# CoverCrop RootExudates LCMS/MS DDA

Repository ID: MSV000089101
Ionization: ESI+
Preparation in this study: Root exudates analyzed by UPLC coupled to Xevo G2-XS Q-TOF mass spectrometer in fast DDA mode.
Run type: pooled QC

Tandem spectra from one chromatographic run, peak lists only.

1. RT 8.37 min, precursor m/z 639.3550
[89.061,55%]; [105.071,100%]; [131.072,19%]; [133.082,33%]; [133.088,69%]; [165.094,26%]; [177.119,15%]; [225.133,49%]; [269.155,99%]; [313.187,14%]

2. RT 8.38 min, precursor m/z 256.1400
[186.135,23%]; [200.101,24%]; [200.110,71%]; [201.113,20%]; [214.124,100%]; [215.128,15%]; [223.140,17%]; [226.120,18%]; [226.130,40%]; [228.145,18%]

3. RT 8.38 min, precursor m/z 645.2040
[207.065,29%]; [215.092,29%]; [247.096,12%]; [265.103,46%]; [265.114,100%]; [266.121,15%]; [277.074,9%]; [355.080,13%]; [413.123,15%]; [471.164,36%]

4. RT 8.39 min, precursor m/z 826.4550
[155.099,8%]; [177.112,7%]; [212.146,5%]; [491.187,3%]; [659.170,4%]; [689.346,3%]; [747.412,4%]; [758.164,4%]; [809.471,4%]; [826.451,100%]

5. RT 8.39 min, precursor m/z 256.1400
[131.080,7%]; [186.091,8%]; [200.102,15%]; [200.111,49%]; [208.116,8%]; [214.125,100%]; [215.127,13%]; [223.134,12%]; [226.124,33%]; [238.167,9%]

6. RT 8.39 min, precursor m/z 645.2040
[207.066,21%]; [215.093,19%]; [247.100,10%]; [265.108,100%]; [266.114,6%]; [471.149,6%]; [471.168,15%]; [472.174,9%]; [627.209,9%]; [628.223,7%]

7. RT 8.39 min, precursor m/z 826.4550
[133.087,7%]; [182.149,7%]; [265.109,9%]; [333.268,6%]; [351.263,7%]; [561.778,10%]; [791.288,6%]; [809.396,8%]; [809.470,18%]; [826.451,100%]

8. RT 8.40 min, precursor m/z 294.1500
[139.058,9%]; [145.023,8%]; [196.075,10%]; [210.093,9%]; [211.100,100%]; [212.110,15%]; [232.115,9%]; [233.122,16%]; [276.175,43%]; [277.182,11%]

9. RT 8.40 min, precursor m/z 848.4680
[99.047,4%]; [387.737,3%]; [401.191,4%]; [413.142,3%]; [456.487,3%]; [686.321,3%]; [725.386,4%]; [790.293,3%]; [822.962,5%]; [848.468,100%]

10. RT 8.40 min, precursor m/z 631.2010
[207.061,21%]; [207.072,14%]; [265.094,15%]; [265.107,26%]; [350.178,10%]; [573.308,37%]; [579.367,16%]; [610.366,14%]; [613.416,14%]; [631.201,100%]

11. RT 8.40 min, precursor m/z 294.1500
[123.042,10%]; [152.069,10%]; [189.042,12%]; [194.099,10%]; [210.091,10%]; [210.100,10%]; [211.100,100%]; [233.122,11%]; [276.176,69%]; [277.176,13%]

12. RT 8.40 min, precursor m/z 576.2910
[175.108,58%]; [218.133,100%]; [225.004,48%]; [253.120,53%]; [295.166,48%]; [367.754,82%]; [409.210,59%]; [481.275,98%]; [530.284,53%]; [548.757,59%]

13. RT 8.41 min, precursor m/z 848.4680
[99.053,8%]; [480.323,6%]; [589.213,12%]; [677.005,8%]; [719.344,6%]; [720.260,5%]; [761.215,7%]; [773.146,5%]; [839.474,8%]; [848.467,100%]

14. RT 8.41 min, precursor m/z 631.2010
[207.064,40%]; [207.072,40%]; [265.104,100%]; [265.116,76%]; [403.118,45%]; [554.602,65%]; [573.333,63%]; [574.300,41%]; [594.298,45%]; [620.035,44%]

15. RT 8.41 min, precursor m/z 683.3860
[87.045,10%]; [89.060,29%]; [105.070,83%]; [105.079,15%]; [131.073,9%]; [133.086,81%]; [177.111,17%]; [225.122,12%]; [225.133,39%]; [269.155,100%]

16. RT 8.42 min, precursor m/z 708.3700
[175.109,32%]; [207.059,32%]; [229.043,51%]; [229.053,100%]; [296.151,53%]; [484.338,37%]; [602.320,50%]; [603.013,64%]; [636.873,42%]; [668.260,39%]

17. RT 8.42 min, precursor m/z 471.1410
[149.027,63%]; [189.055,57%]; [207.066,100%]; [247.099,21%]; [282.125,14%]; [297.038,27%]; [297.051,43%]; [339.091,16%]; [355.080,55%]; [356.086,21%]

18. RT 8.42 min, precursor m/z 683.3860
[89.058,36%]; [89.064,28%]; [105.071,100%]; [133.087,85%]; [133.094,27%]; [165.094,18%]; [177.111,15%]; [225.129,25%]; [251.146,16%]; [269.154,81%]

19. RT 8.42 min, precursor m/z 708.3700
[207.077,56%]; [229.055,100%]; [265.113,40%]; [426.299,58%]; [543.280,41%]; [602.642,46%]; [602.662,70%]; [602.995,40%]; [609.152,59%]; [667.269,77%]

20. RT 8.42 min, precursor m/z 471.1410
[149.024,86%]; [189.054,100%]; [207.062,86%]; [247.097,20%]; [255.223,20%]; [297.038,68%]; [297.049,41%]; [298.040,24%]; [355.086,100%]; [413.123,21%]

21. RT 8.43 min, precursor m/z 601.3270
[105.039,14%]; [117.098,12%]; [207.065,29%]; [210.232,13%]; [229.047,20%]; [265.108,17%]; [384.222,11%]; [478.741,15%]; [559.266,20%]; [601.333,100%]

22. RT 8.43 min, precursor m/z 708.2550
[229.056,3%]; [410.679,5%]; [522.344,3%]; [544.237,3%]; [565.979,3%]; [609.168,3%]; [610.166,6%]; [667.263,5%]; [668.284,3%]; [708.264,100%]

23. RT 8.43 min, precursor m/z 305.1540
[91.060,5%]; [107.085,5%]; [107.093,7%]; [121.096,5%]; [121.107,6%]; [123.123,11%]; [141.031,100%]; [223.104,6%]; [223.113,17%]; [260.205,6%]

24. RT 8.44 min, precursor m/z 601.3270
[133.083,51%]; [144.078,57%]; [166.099,100%]; [207.066,24%]; [210.118,40%]; [325.162,33%]; [376.233,40%]; [401.165,27%]; [498.203,46%]; [556.263,37%]

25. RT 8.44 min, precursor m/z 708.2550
[261.105,4%]; [265.108,3%]; [343.133,4%]; [359.333,3%]; [602.606,4%]; [602.652,5%]; [603.005,5%]; [667.264,3%]; [668.413,4%]; [708.260,100%]

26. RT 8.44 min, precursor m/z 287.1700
[145.104,45%]; [159.119,25%]; [165.076,26%]; [171.081,100%]; [173.027,35%]; [173.095,30%]; [201.136,29%]; [213.128,66%]; [213.141,34%]; [227.153,39%]

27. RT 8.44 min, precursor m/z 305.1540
[55.057,7%]; [107.085,10%]; [111.085,11%]; [121.097,9%]; [141.029,100%]; [142.040,8%]; [223.100,12%]; [223.110,28%]; [287.257,17%]; [288.267,9%]

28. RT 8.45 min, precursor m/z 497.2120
[110.035,24%]; [123.045,8%]; [209.079,3%]; [210.087,100%]; [211.091,6%]; [309.135,8%]; [311.151,10%]; [397.182,4%]

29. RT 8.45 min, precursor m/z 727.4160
[89.061,44%]; [105.071,73%]; [131.070,15%]; [133.088,100%]; [175.098,10%]; [177.115,30%]; [225.127,16%]; [269.155,50%]; [270.161,7%]; [313.180,11%]

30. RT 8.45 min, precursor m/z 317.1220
[93.074,29%]; [105.071,100%]; [116.031,34%]; [139.053,26%]; [145.016,43%]; [161.064,27%]; [189.046,51%]; [233.067,61%]; [233.079,36%]; [277.098,33%]

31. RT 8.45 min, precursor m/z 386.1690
[109.064,60%]; [136.918,53%]; [171.118,100%]; [178.057,71%]; [215.181,79%]; [216.080,52%]; [287.073,47%]; [288.145,96%]; [305.108,68%]; [305.903,52%]

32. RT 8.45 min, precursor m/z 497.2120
[110.035,24%]; [123.044,7%]; [123.054,2%]; [210.088,100%]; [211.093,8%]; [309.130,8%]; [310.136,4%]; [311.147,9%]; [479.306,3%]

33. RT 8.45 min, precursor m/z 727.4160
[89.060,36%]; [105.069,75%]; [131.071,14%]; [131.085,12%]; [133.087,100%]; [177.111,30%]; [177.120,14%]; [225.125,21%]; [269.156,85%]; [313.179,20%]

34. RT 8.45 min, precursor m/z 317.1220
[105.066,30%]; [105.073,67%]; [130.051,32%]; [145.018,51%]; [161.065,50%]; [183.080,29%]; [189.045,100%]; [233.073,96%]; [277.093,34%]; [277.106,41%]

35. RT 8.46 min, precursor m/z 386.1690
[136.918,88%]; [136.929,53%]; [155.068,49%]; [215.096,74%]; [267.164,71%]; [305.111,100%]; [313.227,54%]; [321.198,50%]; [342.215,74%]; [363.195,49%]

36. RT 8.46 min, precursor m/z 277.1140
[105.073,74%]; [107.089,53%]; [129.070,57%]; [131.088,75%]; [142.076,54%]; [147.121,100%]; [157.103,69%]; [175.112,62%]; [203.110,87%]; [262.136,67%]

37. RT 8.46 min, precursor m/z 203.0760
[91.057,34%]; [105.071,100%]; [119.087,64%]; [128.063,29%]; [129.072,26%]; [141.071,31%]; [142.076,90%]; [142.085,40%]; [145.067,43%]; [147.116,30%]

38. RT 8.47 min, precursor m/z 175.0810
[77.043,25%]; [91.055,50%]; [105.075,21%]; [117.068,25%]; [119.081,19%]; [119.088,49%]; [141.070,40%]; [142.077,37%]; [145.065,100%]; [145.076,24%]

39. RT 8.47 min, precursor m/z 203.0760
[91.055,62%]; [105.071,85%]; [107.087,30%]; [115.056,34%]; [119.085,100%]; [129.071,50%]; [141.069,53%]; [142.077,70%]; [145.062,42%]; [160.088,35%]

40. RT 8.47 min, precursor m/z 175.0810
[91.057,100%]; [105.072,50%]; [115.056,72%]; [117.073,60%]; [119.085,69%]; [141.071,50%]; [142.079,38%]; [145.066,100%]; [159.083,39%]; [160.088,34%]

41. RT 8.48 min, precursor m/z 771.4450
[87.046,8%]; [89.060,45%]; [105.069,37%]; [105.074,26%]; [133.086,100%]; [175.096,11%]; [177.112,29%]; [225.130,34%]; [269.154,58%]; [313.181,16%]

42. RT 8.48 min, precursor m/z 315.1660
[171.124,41%]; [183.121,34%]; [185.098,100%]; [195.118,62%]; [199.115,61%]; [209.133,61%]; [213.088,71%]; [213.138,41%]; [227.103,77%]; [270.203,37%]

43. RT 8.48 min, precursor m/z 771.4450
[89.061,52%]; [105.071,79%]; [133.086,100%]; [175.095,11%]; [177.111,44%]; [225.127,21%]; [251.145,13%]; [269.155,61%]; [270.163,12%]; [313.179,19%]

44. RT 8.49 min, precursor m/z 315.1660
[176.144,28%]; [181.109,33%]; [199.114,27%]; [213.093,47%]; [214.097,29%]; [227.104,100%]; [227.123,44%]; [245.124,28%]; [269.192,65%]; [297.189,61%]

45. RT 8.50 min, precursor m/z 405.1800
[105.069,63%]; [105.077,47%]; [121.065,22%]; [166.090,17%]; [181.109,19%]; [233.069,41%]; [251.188,26%]; [277.109,30%]; [331.676,31%]; [383.189,100%]

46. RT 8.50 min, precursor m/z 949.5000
[661.357,100%]; [662.364,21%]; [949.505,25%]

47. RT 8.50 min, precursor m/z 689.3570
[145.114,53%]; [401.193,69%]; [441.207,100%]; [473.157,87%]; [476.237,82%]; [543.313,46%]; [544.276,47%]; [589.843,57%]; [591.840,58%]; [671.388,61%]

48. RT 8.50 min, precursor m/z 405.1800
[105.068,82%]; [145.015,65%]; [167.136,54%]; [174.080,52%]; [218.100,51%]; [233.074,100%]; [260.179,65%]; [262.142,53%]; [366.142,52%]; [383.692,66%]

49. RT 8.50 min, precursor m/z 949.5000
[389.221,3%]; [461.150,3%]; [578.380,3%]; [661.290,3%]; [661.359,100%]; [662.360,14%]; [683.104,3%]; [683.675,3%]; [867.045,3%]; [949.503,22%]

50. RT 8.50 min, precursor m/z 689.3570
[166.093,5%]; [188.112,5%]; [265.101,3%]; [282.137,8%]; [395.150,3%]; [422.200,3%]; [510.695,5%]; [634.990,4%]; [662.864,4%]; [689.357,100%]

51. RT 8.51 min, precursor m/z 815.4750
[87.050,10%]; [89.060,31%]; [105.071,35%]; [131.069,10%]; [133.088,100%]; [177.115,29%]; [225.128,10%]; [269.150,19%]; [269.162,23%]; [815.479,13%]

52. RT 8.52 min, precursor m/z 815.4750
[87.046,23%]; [89.060,29%]; [105.069,42%]; [105.077,31%]; [131.077,17%]; [133.087,100%]; [175.094,17%]; [177.114,47%]; [269.152,59%]; [269.163,24%]

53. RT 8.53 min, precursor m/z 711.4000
[89.060,12%]; [121.066,17%]; [133.083,7%]; [207.069,10%]; [423.198,100%]; [424.202,18%]; [424.218,8%]; [511.287,7%]; [671.211,6%]; [711.399,11%]

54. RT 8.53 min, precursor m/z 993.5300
[311.126,4%]; [375.085,2%]; [599.281,2%]; [602.275,2%]; [705.385,100%]; [706.364,8%]; [706.389,35%]; [913.474,2%]; [953.380,2%]; [993.526,66%]

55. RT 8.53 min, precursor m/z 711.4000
[133.083,11%]; [144.079,18%]; [207.075,14%]; [423.205,100%]; [424.198,16%]; [449.731,12%]; [543.178,16%]; [660.709,15%]; [670.302,11%]; [696.707,12%]

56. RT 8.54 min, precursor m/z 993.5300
[301.103,4%]; [327.201,3%]; [552.854,4%]; [672.372,3%]; [705.384,100%]; [705.439,3%]; [706.393,22%]; [912.356,4%]; [989.327,3%]; [993.530,52%]

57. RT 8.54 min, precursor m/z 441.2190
[77.044,4%]; [89.060,7%]; [103.056,10%]; [105.071,100%]; [121.067,9%]; [133.085,5%]; [144.078,5%]; [238.235,5%]; [355.208,5%]; [441.222,8%]

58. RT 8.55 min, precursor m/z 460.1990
[89.062,6%]; [105.062,6%]; [105.075,7%]; [269.162,5%]; [337.112,100%]; [337.128,37%]; [338.120,25%]; [355.133,6%]; [356.137,4%]; [425.122,4%]

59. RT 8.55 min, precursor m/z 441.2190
[89.060,11%]; [105.070,100%]; [106.075,12%]; [121.067,11%]; [226.120,12%]; [343.135,11%]; [345.145,7%]; [435.219,7%]; [437.226,6%]; [441.224,6%]

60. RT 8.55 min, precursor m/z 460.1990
[105.068,3%]; [105.073,5%]; [337.115,100%]; [338.120,12%]; [355.122,4%]; [378.144,3%]

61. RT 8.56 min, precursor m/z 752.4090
[751.414,16%]; [752.323,1%]; [752.416,100%]

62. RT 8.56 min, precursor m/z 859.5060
[89.066,38%]; [105.075,31%]; [131.070,54%]; [133.083,26%]; [133.089,88%]; [177.111,56%]; [269.154,100%]; [269.170,41%]; [313.188,27%]; [711.358,30%]

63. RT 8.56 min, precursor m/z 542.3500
[101.060,100%]; [178.064,14%]; [283.207,12%]; [303.115,14%]; [315.206,10%]; [383.181,10%]; [383.684,9%]; [394.185,24%]; [394.672,10%]; [434.744,12%]

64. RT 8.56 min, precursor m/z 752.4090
[577.323,1%]; [752.416,100%]

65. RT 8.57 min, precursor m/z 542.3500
[101.060,100%]; [101.068,49%]; [117.088,12%]; [233.075,14%]; [313.137,13%]; [383.699,15%]; [384.189,15%]; [384.216,27%]; [502.337,15%]; [512.270,11%]

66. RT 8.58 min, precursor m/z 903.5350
[89.058,22%]; [89.064,30%]; [105.072,21%]; [131.073,27%]; [133.087,100%]; [177.112,50%]; [269.154,75%]; [269.165,28%]; [313.185,23%]; [903.546,17%]

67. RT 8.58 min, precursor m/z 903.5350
[89.058,22%]; [89.063,24%]; [105.071,41%]; [133.085,100%]; [175.096,20%]; [177.113,33%]; [265.171,18%]; [269.158,45%]; [313.191,18%]; [620.819,17%]

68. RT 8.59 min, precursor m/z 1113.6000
[541.405,3%]; [750.330,3%]; [793.438,100%]; [794.440,37%]; [816.878,2%]; [925.479,3%]; [925.527,2%]; [978.543,3%]; [1071.493,2%]

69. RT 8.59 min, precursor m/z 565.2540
[394.177,11%]; [416.189,100%]; [416.206,64%]; [416.683,18%]; [416.702,29%]; [416.717,7%]; [417.195,16%]; [417.724,10%]; [520.268,8%]; [548.381,9%]

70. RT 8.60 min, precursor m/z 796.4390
[343.152,1%]; [637.825,1%]; [796.443,100%]

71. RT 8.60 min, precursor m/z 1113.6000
[118.083,3%]; [776.303,4%]; [793.395,6%]; [793.436,100%]; [794.438,27%]; [794.469,12%]; [815.951,5%]; [816.352,3%]; [1009.149,10%]; [1091.036,3%]

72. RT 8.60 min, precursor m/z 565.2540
[199.093,10%]; [311.116,11%]; [347.141,8%]; [394.705,11%]; [416.193,100%]; [416.674,8%]; [416.697,45%]; [496.777,9%]; [538.065,11%]; [547.297,8%]

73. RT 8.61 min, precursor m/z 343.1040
[105.033,73%]; [135.117,60%]; [159.040,24%]; [159.051,100%]; [163.112,26%]; [163.155,36%]; [191.142,86%]; [219.136,42%]; [242.130,32%]; [251.167,54%]

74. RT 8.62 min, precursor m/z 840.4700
[839.464,14%]; [840.469,100%]

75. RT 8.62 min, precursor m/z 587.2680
[114.094,2%]; [339.188,2%]; [394.682,4%]; [416.197,13%]; [417.204,3%]; [438.205,100%]; [438.229,20%]; [438.709,48%]; [439.219,29%]; [573.302,3%]

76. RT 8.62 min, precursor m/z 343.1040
[132.096,20%]; [135.119,100%]; [149.131,25%]; [159.045,69%]; [163.150,52%]; [173.130,35%]; [177.130,26%]; [191.143,98%]; [219.140,90%]; [247.132,23%]

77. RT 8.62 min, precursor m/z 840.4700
[839.469,17%]; [840.470,100%]

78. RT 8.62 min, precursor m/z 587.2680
[189.048,5%]; [277.098,5%]; [350.162,6%]; [394.191,9%]; [416.195,27%]; [416.687,6%]; [438.206,100%]; [438.708,60%]; [439.207,9%]; [543.924,5%]

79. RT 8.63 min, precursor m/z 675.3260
[330.199,10%]; [504.245,12%]; [516.772,12%]; [526.249,64%]; [526.269,100%]; [526.755,88%]; [526.772,33%]; [527.252,20%]; [527.272,11%]; [551.266,9%]

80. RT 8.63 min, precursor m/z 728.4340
[89.061,42%]; [121.065,48%]; [133.088,96%]; [165.088,50%]; [177.111,92%]; [177.122,39%]; [209.118,100%]; [540.290,31%]; [684.886,55%]; [711.427,61%]

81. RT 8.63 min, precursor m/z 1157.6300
[433.235,6%]; [663.287,7%]; [837.466,100%]; [838.449,22%]; [838.476,19%]; [839.467,7%]; [1008.881,7%]; [1008.952,6%]; [1013.600,11%]; [1126.050,11%]

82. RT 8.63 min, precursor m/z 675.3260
[208.138,14%]; [219.192,15%]; [234.090,10%]; [283.351,13%]; [376.192,15%]; [526.265,100%]; [526.770,51%]; [527.263,36%]; [529.206,9%]; [663.572,10%]

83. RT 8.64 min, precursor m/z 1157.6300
[837.465,100%]; [838.442,11%]; [838.482,18%]; [1008.904,7%]; [1013.560,11%]; [1032.330,10%]; [1064.317,16%]; [1078.634,12%]; [1079.322,25%]; [1138.853,13%]

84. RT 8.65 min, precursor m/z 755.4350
[89.061,60%]; [121.065,77%]; [133.087,100%]; [133.096,34%]; [147.083,22%]; [149.101,14%]; [165.093,71%]; [177.112,63%]; [209.115,37%]; [209.128,19%]

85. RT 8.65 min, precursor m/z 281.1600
[196.087,3%]; [211.113,100%]; [212.113,11%]; [212.124,4%]; [223.122,3%]; [225.131,9%]

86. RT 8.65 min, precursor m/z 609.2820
[233.078,5%]; [277.096,4%]; [374.135,3%]; [416.190,3%]; [438.205,8%]; [438.703,3%]; [460.221,100%]; [460.719,43%]; [460.743,10%]; [461.218,14%]

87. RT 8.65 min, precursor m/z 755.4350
[87.045,15%]; [89.061,39%]; [121.066,66%]; [133.087,100%]; [163.074,11%]; [165.093,96%]; [175.105,10%]; [177.112,27%]; [209.119,32%]; [673.238,11%]

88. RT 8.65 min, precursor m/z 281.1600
[186.136,3%]; [189.090,3%]; [196.087,5%]; [211.112,100%]; [212.118,27%]; [224.147,5%]; [225.135,12%]; [225.152,3%]; [226.133,3%]; [238.163,5%]

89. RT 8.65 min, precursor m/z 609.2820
[207.069,2%]; [328.125,2%]; [438.205,6%]; [438.727,4%]; [439.201,5%]; [460.221,100%]; [460.721,36%]; [461.220,6%]; [568.092,3%]; [596.690,3%]

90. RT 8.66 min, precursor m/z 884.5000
[507.272,1%]; [670.894,1%]; [717.903,1%]; [735.341,1%]; [746.209,1%]; [843.213,1%]; [884.495,100%]

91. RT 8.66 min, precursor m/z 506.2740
[273.150,32%]; [277.174,8%]; [277.183,22%]; [305.174,92%]; [333.173,36%]; [337.196,16%]; [337.212,20%]; [347.196,9%]; [365.196,100%]; [366.202,23%]

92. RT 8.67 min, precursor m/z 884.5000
[229.107,1%]; [343.128,1%]; [563.322,1%]; [582.255,1%]; [727.824,2%]; [728.347,1%]; [753.744,1%]; [783.362,2%]; [876.350,1%]; [884.498,100%]

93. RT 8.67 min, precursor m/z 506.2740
[245.160,8%]; [255.140,7%]; [273.156,12%]; [277.177,9%]; [277.190,8%]; [305.175,73%]; [333.172,27%]; [337.202,21%]; [365.198,100%]; [366.205,11%]

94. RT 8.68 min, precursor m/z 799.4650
[89.062,59%]; [121.064,48%]; [133.082,32%]; [133.089,100%]; [165.097,47%]; [177.109,33%]; [177.117,36%]; [209.120,37%]; [209.130,32%]; [799.460,33%]

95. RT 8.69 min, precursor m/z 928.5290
[395.152,1%]; [928.524,100%]

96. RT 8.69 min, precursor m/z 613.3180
[117.092,9%]; [581.305,12%]; [581.811,46%]; [582.324,9%]; [582.539,8%]; [584.317,100%]; [584.345,10%]; [584.821,37%]; [585.329,10%]; [592.305,36%]

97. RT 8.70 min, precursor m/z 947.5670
[89.062,29%]; [121.067,28%]; [131.074,33%]; [133.087,100%]; [175.101,18%]; [177.113,78%]; [221.140,25%]; [265.172,18%]; [269.159,43%]; [947.561,75%]

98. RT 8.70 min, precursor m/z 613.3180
[105.072,12%]; [468.204,24%]; [581.304,22%]; [581.809,13%]; [581.825,15%]; [582.302,13%]; [584.314,100%]; [584.828,36%]; [585.329,17%]; [592.294,19%]

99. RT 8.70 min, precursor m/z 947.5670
[89.061,14%]; [131.071,23%]; [133.085,100%]; [133.094,22%]; [175.096,14%]; [175.108,15%]; [177.113,53%]; [269.152,42%]; [313.184,22%]; [947.558,37%]

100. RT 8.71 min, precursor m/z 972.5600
[515.259,1%]; [566.299,1%]; [606.341,1%]; [675.411,1%]; [864.678,1%]; [913.387,1%]; [925.912,1%]; [955.767,1%]; [972.550,100%]

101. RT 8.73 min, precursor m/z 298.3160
[158.191,89%]; [159.193,7%]; [184.205,7%]; [186.222,100%]; [187.226,7%]

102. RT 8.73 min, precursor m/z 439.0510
[98.074,14%]; [200.084,5%]; [214.099,27%]; [215.107,100%]; [216.111,6%]; [224.978,3%]

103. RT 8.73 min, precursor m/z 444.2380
[87.046,10%]; [89.059,10%]; [119.093,10%]; [121.073,19%]; [133.087,11%]; [211.116,68%]; [321.139,100%]; [322.145,35%]; [362.165,75%]; [363.170,21%]

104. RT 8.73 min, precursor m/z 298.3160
[156.175,5%]; [158.191,84%]; [159.196,9%]; [184.209,5%]; [186.223,100%]

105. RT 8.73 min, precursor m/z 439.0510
[98.073,13%]; [200.084,5%]; [214.099,27%]; [215.106,100%]; [216.113,9%]; [224.977,4%]

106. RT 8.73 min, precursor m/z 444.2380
[87.048,4%]; [121.070,5%]; [122.074,3%]; [124.081,5%]; [211.112,25%]; [321.137,100%]; [322.139,28%]; [341.163,3%]; [362.161,26%]; [363.164,12%]

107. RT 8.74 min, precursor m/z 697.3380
[138.040,3%]; [277.101,3%]; [343.144,3%]; [526.764,3%]; [539.288,5%]; [540.778,3%]; [548.272,100%]; [548.775,42%]; [549.274,15%]; [657.258,5%]

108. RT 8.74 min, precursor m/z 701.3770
[537.270,3%]; [537.784,9%]; [540.291,45%]; [540.312,7%]; [540.792,100%]; [541.293,73%]; [541.794,23%]; [541.819,6%]; [619.300,5%]; [650.846,3%]

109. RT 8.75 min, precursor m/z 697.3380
[504.745,4%]; [539.274,3%]; [548.271,100%]; [548.305,9%]; [548.776,50%]; [548.805,7%]; [549.265,12%]; [549.288,10%]; [657.256,7%]; [680.432,3%]

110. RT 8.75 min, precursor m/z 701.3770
[325.921,3%]; [540.288,38%]; [540.307,18%]; [540.793,100%]; [541.295,38%]; [541.786,11%]; [541.805,10%]; [542.288,4%]; [672.362,3%]; [672.382,3%]

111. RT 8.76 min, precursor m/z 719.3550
[265.107,10%]; [317.805,11%]; [326.239,10%]; [343.137,9%]; [562.302,13%]; [570.273,41%]; [570.290,100%]; [570.775,28%]; [570.791,63%]; [571.296,20%]

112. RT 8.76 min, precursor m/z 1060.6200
[562.320,1%]; [585.250,1%]; [712.174,1%]; [751.287,3%]; [762.492,2%]; [941.994,2%]; [979.438,1%]; [982.128,2%]; [997.653,1%]; [1060.604,100%]

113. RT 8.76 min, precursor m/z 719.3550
[448.217,1%]; [460.234,1%]; [548.275,1%]; [559.291,1%]; [561.294,1%]; [561.314,1%]; [570.285,15%]; [570.789,7%]; [571.288,2%]; [719.365,100%]

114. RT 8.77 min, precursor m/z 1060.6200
[562.304,4%]; [741.219,6%]; [761.224,5%]; [773.805,7%]; [888.354,5%]; [960.995,5%]; [962.142,5%]; [986.296,4%]; [1035.396,4%]; [1060.635,100%]

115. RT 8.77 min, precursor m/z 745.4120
[130.050,1%]; [561.224,1%]; [584.316,4%]; [584.817,13%]; [585.309,3%]; [585.332,4%]; [664.299,1%]; [681.360,1%]; [703.879,2%]; [745.420,100%]

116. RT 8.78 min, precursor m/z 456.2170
[147.114,20%]; [217.123,32%]; [227.146,28%]; [228.044,24%]; [245.158,41%]; [259.135,29%]; [273.146,41%]; [291.155,33%]; [305.176,100%]; [333.166,23%]

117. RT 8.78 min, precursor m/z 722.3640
[562.302,100%]; [562.805,56%]; [563.306,12%]; [563.813,4%]

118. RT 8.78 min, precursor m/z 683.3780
[105.075,42%]; [133.086,56%]; [144.080,67%]; [166.090,42%]; [191.183,24%]; [204.106,31%]; [226.118,33%]; [270.148,34%]; [349.193,28%]; [683.386,100%]
